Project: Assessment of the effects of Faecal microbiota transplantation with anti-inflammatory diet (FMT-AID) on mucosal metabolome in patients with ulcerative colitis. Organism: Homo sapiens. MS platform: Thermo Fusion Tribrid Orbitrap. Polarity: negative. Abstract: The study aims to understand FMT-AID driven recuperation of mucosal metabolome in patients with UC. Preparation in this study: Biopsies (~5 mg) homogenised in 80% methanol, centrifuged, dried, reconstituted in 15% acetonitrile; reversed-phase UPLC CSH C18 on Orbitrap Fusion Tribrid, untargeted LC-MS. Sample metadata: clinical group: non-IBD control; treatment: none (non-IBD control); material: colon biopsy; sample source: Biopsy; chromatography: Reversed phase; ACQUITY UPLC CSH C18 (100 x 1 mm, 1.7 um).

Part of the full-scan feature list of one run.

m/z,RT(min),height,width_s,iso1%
420.351,9.52,5.9e4,7,-
311.186,9.52,5.7e4,11,-
252.088,9.52,2.0e4,7,-
266.036,9.52,1.3e4,43,-
492.181,9.54,6.1e4,18,22
785.475,9.54,4.6e4,14,40
686.421,9.54,4.2e4,18,61
700.437,9.54,4.0e4,18,51
331.192,9.54,3.0e4,11,-
211.134,9.54,2.8e4,11,-
315.182,9.54,2.8e4,9,-
316.948,9.54,2.2e4,20,-
672.405,9.54,1.9e4,12,-
714.453,9.54,1.5e4,16,-
943.616,9.54,1.1e4,9,-
227.129,9.57,6.9e4,11,-
684.424,9.57,5.1e4,7,-
293.185,9.57,4.0e4,7,-
293.119,9.57,3.3e4,7,-
255.080,9.57,2.5e4,7,-
323.186,9.57,2.5e4,11,-
231.052,9.57,1.8e4,100,-
311.150,9.57,1.6e4,14,-
281.176,9.57,1.2e4,14,-
199.134,9.57,1.1e4,50,-
326.903,9.57,8.9e3,14,-
210.077,9.60,7.5e4,7,-
220.147,9.60,6.3e4,7,-
377.158,9.60,6.0e4,12,-
209.155,9.60,5.8e4,10,-
221.947,9.60,4.9e4,25,-
195.139,9.60,4.7e4,7,-
356.172,9.60,4.6e4,7,-
331.150,9.60,3.4e4,7,-
355.176,9.60,3.3e4,9,-
393.101,9.60,3.3e4,7,-
429.151,9.60,3.2e4,7,-
640.401,9.60,2.3e4,20,-
423.133,9.60,2.1e4,7,-
337.166,9.60,1.8e4,16,-
378.154,9.60,1.7e4,7,-
299.187,9.60,9.4e3,27,-
315.197,9.63,9.3e4,16,21
397.260,9.63,5.0e4,16,27
339.182,9.63,4.8e4,9,-
310.931,9.63,4.1e4,23,-
377.233,9.63,3.4e4,12,-
233.118,9.63,3.1e4,12,-
504.202,9.63,2.9e4,14,-
91.013,9.63,2.8e4,27,-
217.145,9.63,2.3e4,14,-
530.287,9.63,1.9e4,14,-
447.166,9.63,1.8e4,9,-
244.138,9.63,1.6e4,7,-
279.160,9.63,1.6e4,17,-
235.926,9.63,1.5e4,32,-
825.552,9.63,1.2e4,18,-
392.208,9.63,1.2e4,27,-
287.186,9.63,1.0e4,10,-
100.926,9.63,9.9e3,9,-
367.159,9.63,9.4e3,19,-
118.933,9.63,7.2e3,20,-
702.486,9.66,9.5e4,11,40
464.315,9.66,8.9e4,17,23
215.129,9.66,8.3e4,11,-
232.059,9.66,8.2e4,80,21
230.997,9.66,7.6e4,59,-
636.350,9.66,6.8e4,23,35
169.123,9.66,5.5e4,7,-
401.195,9.66,5.2e4,7,-
562.386,9.66,5.2e4,12,-
307.192,9.66,3.8e4,7,-
146.923,9.66,3.8e4,37,-
558.333,9.66,3.0e4,25,31
518.287,9.66,3.0e4,27,-
325.202,9.66,2.6e4,12,-
365.210,9.66,2.5e4,9,-
203.002,9.66,2.5e4,53,-
172.991,9.66,2.5e4,55,-
437.267,9.66,2.2e4,11,-
260.916,9.66,1.9e4,20,-
552.367,9.66,1.7e4,18,-
378.919,9.66,1.5e4,16,-
594.378,9.66,1.4e4,14,-
621.306,9.66,1.2e4,18,-
130.947,9.66,1.0e4,21,-
189.003,9.66,8.2e3,16,-
411.275,9.69,5.8e4,11,26
436.283,9.69,5.6e4,27,27
255.121,9.69,3.3e4,7,-
202.997,9.69,3.2e4,44,-
239.068,9.69,3.1e4,9,-
307.155,9.69,2.8e4,20,-
534.357,9.69,1.7e4,14,-
177.056,9.69,1.4e4,18,-
130.929,9.69,1.2e4,42,-
224.062,9.69,1.1e4,28,-
315.128,9.69,1.1e4,41,-
325.196,9.69,1.0e4,14,-
449.174,9.72,1.1e5,7,25
458.240,9.72,8.5e4,7,-
741.438,9.72,4.8e4,7,-
179.071,9.72,4.7e4,12,-
255.160,9.72,4.4e4,9,-
343.140,9.72,4.3e4,9,-
506.325,9.72,4.1e4,23,-
413.218,9.72,4.1e4,9,-
227.165,9.72,3.6e4,12,-
331.249,9.72,3.4e4,11,-
297.171,9.72,3.1e4,11,-
91.006,9.72,3.0e4,12,-
295.155,9.72,3.0e4,11,-
355.249,9.72,2.0e4,14,-
457.191,9.72,1.6e4,21,-
257.140,9.72,1.5e4,41,-
218.963,9.72,1.5e4,21,-
259.192,9.72,1.1e4,16,-
381.265,9.75,3.2e4,18,-
717.438,9.75,2.5e4,5,-
357.265,9.75,2.2e4,11,-
229.181,9.75,2.0e4,9,-
571.371,9.75,1.7e4,21,-
172.958,9.75,1.3e4,21,-
525.282,9.75,1.3e4,20,-
173.538,9.78,6.1e4,18,-
297.186,9.78,3.9e4,7,-
387.195,9.78,2.2e4,11,-
383.184,9.78,2.0e4,7,-
273.207,9.78,1.1e4,7,-
213.150,9.81,8.4e4,9,-
349.202,9.81,4.4e4,9,-
237.150,9.81,1.9e4,7,-
271.228,9.81,1.5e4,12,-
201.113,9.81,1.1e4,16,-
337.206,9.81,9.8e3,9,-
273.171,9.81,9.5e3,7,-
480.285,9.84,2.9e4,27,-
249.113,9.84,2.4e4,16,-
359.223,9.84,1.7e4,14,-
303.221,9.84,1.2e4,9,-
426.217,9.87,1.0e5,7,-
464.302,9.87,5.0e4,9,-
311.186,9.87,3.8e4,7,-
498.262,9.87,1.4e4,20,-
432.161,9.87,1.4e4,20,-
265.157,9.87,1.2e4,39,-
508.340,9.87,1.1e4,21,-
301.202,9.87,1.1e4,11,-
223.134,9.87,9.0e3,11,-
257.176,9.90,7.8e4,7,-
267.114,9.90,7.6e4,7,-
678.486,9.90,5.9e4,23,49
241.145,9.90,5.6e4,12,-
283.243,9.90,4.5e4,25,22
427.158,9.90,2.7e4,23,-
451.164,9.90,2.7e4,25,-
305.176,9.90,1.9e4,11,-
269.176,9.90,1.7e4,18,-
631.474,9.90,1.5e4,12,-
327.245,9.90,1.2e4,18,-
507.328,9.90,1.2e4,16,-
453.160,9.90,1.1e4,9,-
435.288,9.90,8.5e3,11,-
335.223,9.93,8.7e4,12,24
371.220,9.93,7.2e4,23,25
480.329,9.93,4.5e4,14,37
855.563,9.93,2.3e4,27,52
281.176,9.93,1.8e4,12,-
480.430,9.93,1.7e4,16,-
195.139,9.93,1.4e4,25,-
311.223,9.96,9.8e4,16,19
475.198,9.96,6.4e4,9,-
243.197,9.96,5.8e4,9,-
480.289,9.96,5.7e4,18,-
580.235,9.96,5.1e4,20,29
343.213,9.96,3.1e4,12,-
480.426,9.96,2.8e4,23,-
363.210,9.96,2.8e4,18,-
157.087,9.96,2.6e4,73,-
607.474,9.96,2.1e4,16,52
616.285,9.96,1.9e4,25,-
193.100,9.96,1.7e4,37,-
376.985,9.96,1.6e4,7,-
480.278,9.96,1.4e4,9,-
610.268,9.96,1.3e4,20,-
315.218,9.96,9.1e3,27,-
538.268,9.96,8.5e3,12,-
138.056,9.96,8.2e3,12,-
433.191,9.99,4.4e4,27,24
961.628,9.99,4.1e4,16,48
361.238,9.99,3.7e4,11,-
287.223,9.99,3.1e4,34,-
300.255,9.99,2.7e4,11,-
303.243,9.99,2.7e4,20,-
690.396,9.99,2.5e4,16,51
334.091,9.99,2.1e4,7,-
303.292,9.99,1.9e4,18,-
120.077,9.99,1.6e4,21,-
325.196,9.99,1.4e4,12,-
240.132,9.99,1.1e4,30,-
449.164,9.99,9.8e3,16,-
75.808,9.99,9.1e3,11,-
330.762,10.02,1.0e5,7,-
328.764,10.02,9.4e4,9,-
326.766,10.02,3.7e4,5,-
332.760,10.02,3.6e4,7,-
480.192,10.02,2.9e4,20,-
349.238,10.02,2.7e4,21,-
245.176,10.02,1.9e4,27,-
574.423,10.02,1.4e4,36,-
68.996,10.02,9.7e3,12,-
120.078,10.02,8.1e3,9,-
490.166,10.05,4.0e4,23,30
422.132,10.05,1.5e4,14,-
259.192,10.05,1.3e4,32,-
383.176,10.08,5.0e4,11,-
264.088,10.08,4.0e4,7,-
339.210,10.08,3.2e4,16,-
385.173,10.08,3.2e4,11,-
361.242,10.08,2.7e4,7,-
435.296,10.08,2.5e4,7,-
480.342,10.08,1.4e4,21,-
215.129,10.08,1.2e4,11,-
481.330,10.08,1.2e4,16,-
291.164,10.08,1.0e4,11,-
347.184,10.11,9.1e4,7,-
271.192,10.11,5.7e4,9,-
491.276,10.11,5.2e4,7,-
367.192,10.11,4.2e4,9,-
283.192,10.11,3.4e4,18,-
307.192,10.11,3.4e4,11,-
666.396,10.11,2.7e4,12,45
295.192,10.11,2.4e4,9,-
255.197,10.11,1.7e4,23,-
302.634,10.11,1.6e4,85,-
133.014,10.11,1.0e4,32,-
88.040,10.11,9.7e3,80,-
100.926,10.11,8.6e3,12,-
391.270,10.14,6.8e4,9,-
247.170,10.14,5.2e4,11,-
239.068,10.14,2.3e4,7,-
409.191,10.14,1.4e4,11,-
339.254,10.14,1.4e4,25,-
183.030,10.14,1.0e4,34,-
147.030,10.14,8.1e3,18,-
267.197,10.17,7.9e4,7,-
448.307,10.17,6.4e4,12,28
453.286,10.17,5.0e4,7,-
645.340,10.17,4.9e4,9,-
389.237,10.17,4.6e4,14,-
337.239,10.17,2.6e4,16,-
130.961,10.17,9.3e3,28,-
100.945,10.17,9.0e3,20,-
115.923,10.17,9.0e3,14,-
402.359,10.20,6.0e4,9,-
347.200,10.20,5.4e4,11,21
257.212,10.20,4.1e4,11,-
520.377,10.20,2.6e4,46,-
642.396,10.20,2.4e4,11,52
377.210,10.20,2.2e4,11,-
424.156,10.20,1.8e4,16,-
342.247,10.20,1.7e4,27,-
398.132,10.20,1.4e4,14,-
82.972,10.20,1.2e4,27,-
414.323,10.20,1.2e4,9,-
289.148,10.20,8.8e3,20,-
466.167,10.23,5.2e4,14,25
572.482,10.23,4.3e4,39,39
427.164,10.23,3.6e4,12,-
599.500,10.23,3.3e4,37,-
514.285,10.23,3.2e4,55,40
325.238,10.23,2.7e4,20,-
112.051,10.23,2.0e4,208,-
371.200,10.23,1.6e4,11,-
429.159,10.23,1.5e4,9,-
183.103,10.23,1.4e4,66,-
325.148,10.23,1.3e4,141,-
568.495,10.23,1.3e4,25,-
235.926,10.23,1.1e4,39,-
333.135,10.23,1.0e4,43,-
452.287,10.23,1.0e4,18,-
452.315,10.26,6.8e4,16,29
90.994,10.26,2.8e4,103,-
407.187,10.26,2.5e4,46,-
339.164,10.26,2.4e4,114,-
325.196,10.26,2.1e4,20,-
311.179,10.26,1.9e4,39,-
408.161,10.26,1.8e4,18,-
667.063,10.26,1.7e4,91,-
477.250,10.29,5.2e4,12,-
276.197,10.29,5.0e4,5,-
537.326,10.29,1.8e4,89,-
297.208,10.29,1.4e4,18,-
555.273,10.29,1.4e4,109,-
356.979,10.29,1.3e4,16,-
189.932,10.29,1.2e4,39,-
394.175,10.29,9.6e3,14,-
305.212,10.32,6.4e4,9,-
383.223,10.32,5.2e4,9,-
309.207,10.32,4.6e4,14,-
328.162,10.32,2.2e4,80,-
365.140,10.32,1.6e4,85,-
580.495,10.32,1.5e4,27,-
66.042,10.32,1.1e4,7,-
103.003,10.32,9.7e3,14,-
747.566,10.35,1.0e5,34,45
285.207,10.35,8.8e4,9,-
571.289,10.35,8.8e4,48,29
597.305,10.35,7.8e4,43,-
453.232,10.35,5.7e4,78,30
476.315,10.35,5.4e4,16,31
668.457,10.35,4.3e4,39,48
165.041,10.35,3.1e4,7,-
595.289,10.35,2.8e4,64,-
325.173,10.35,2.2e4,41,-
364.125,10.35,1.7e4,94,-
621.306,10.35,1.6e4,45,-
662.365,10.35,1.5e4,9,-
102.933,10.35,1.5e4,32,-
885.551,10.35,1.5e4,23,-
546.282,10.35,1.4e4,32,-
367.159,10.35,1.3e4,59,-
741.528,10.35,1.3e4,32,-
329.270,10.35,1.2e4,9,-
802.562,10.35,1.2e4,18,-
833.613,10.35,1.0e4,11,-
127.015,10.35,9.4e3,61,-
619.289,10.37,9.2e4,77,33
483.273,10.37,9.0e4,121,26
522.284,10.37,8.3e4,66,28
471.242,10.37,7.4e4,64,27
509.288,10.37,7.2e4,117,-
418.245,10.37,6.1e4,110,-
393.172,10.37,5.0e4,43,-
854.593,10.37,4.9e4,37,56
91.013,10.37,3.3e4,25,-
574.313,10.37,2.6e4,12,-
173.926,10.37,2.3e4,27,-
831.596,10.37,2.2e4,37,-
129.936,10.37,1.9e4,30,-
369.228,10.37,1.7e4,12,-
325.250,10.37,1.6e4,80,-
311.230,10.37,1.4e4,107,-
600.504,10.37,1.1e4,11,-
145.931,10.37,1.0e4,11,-
810.566,10.37,9.9e3,12,-
589.350,10.40,6.1e4,7,-
409.236,10.40,2.6e4,126,-
339.215,10.40,2.4e4,9,-
305.189,10.40,1.8e4,11,-
84.990,10.40,1.5e4,171,-
198.932,10.40,1.3e4,82,-
311.107,10.40,1.3e4,114,-
323.223,10.40,1.2e4,32,-
232.932,10.40,1.1e4,71,-
438.271,10.40,8.3e3,14,-
331.205,10.43,8.1e4,7,-
376.156,10.43,6.3e4,7,-
341.233,10.43,4.9e4,11,-
207.103,10.43,1.9e4,28,-
536.300,10.43,1.4e4,12,-
416.229,10.43,1.2e4,93,-
578.347,10.43,1.0e4,18,-
267.197,10.46,9.0e4,9,-
229.181,10.46,6.6e4,21,-
341.270,10.46,9.2e3,7,-
387.215,10.49,6.5e4,9,-
301.217,10.49,2.2e4,9,-
743.413,10.52,6.1e4,9,-
415.226,10.52,4.3e4,116,-
407.257,10.52,3.5e4,21,-
355.205,10.52,3.1e4,7,-
378.242,10.52,3.0e4,11,-
515.305,10.52,1.6e4,75,-
263.166,10.52,1.4e4,11,-
719.274,10.52,1.3e4,12,-
724.519,10.52,1.3e4,36,-
178.949,10.52,1.3e4,27,-
700.530,10.52,1.2e4,27,-
856.602,10.52,9.4e3,18,-
424.247,10.55,9.2e4,11,-
283.228,10.55,3.5e4,11,-
429.174,10.55,3.1e4,12,-
477.179,10.55,1.9e4,11,-
516.182,10.55,1.9e4,12,-
768.546,10.55,1.7e4,78,-
826.561,10.55,1.4e4,34,-
169.087,10.55,1.2e4,116,-
405.241,10.55,1.1e4,82,-
99.009,10.55,1.0e4,44,-
138.020,10.55,9.9e3,12,-
103.004,10.55,9.5e3,14,-
520.269,10.55,8.9e3,12,-
323.171,10.58,6.3e4,9,-
299.149,10.58,4.9e4,128,-
315.197,10.58,4.7e4,9,-
742.540,10.58,4.1e4,80,51
299.223,10.58,2.9e4,16,-
764.524,10.58,2.3e4,46,60
409.272,10.58,2.2e4,20,-
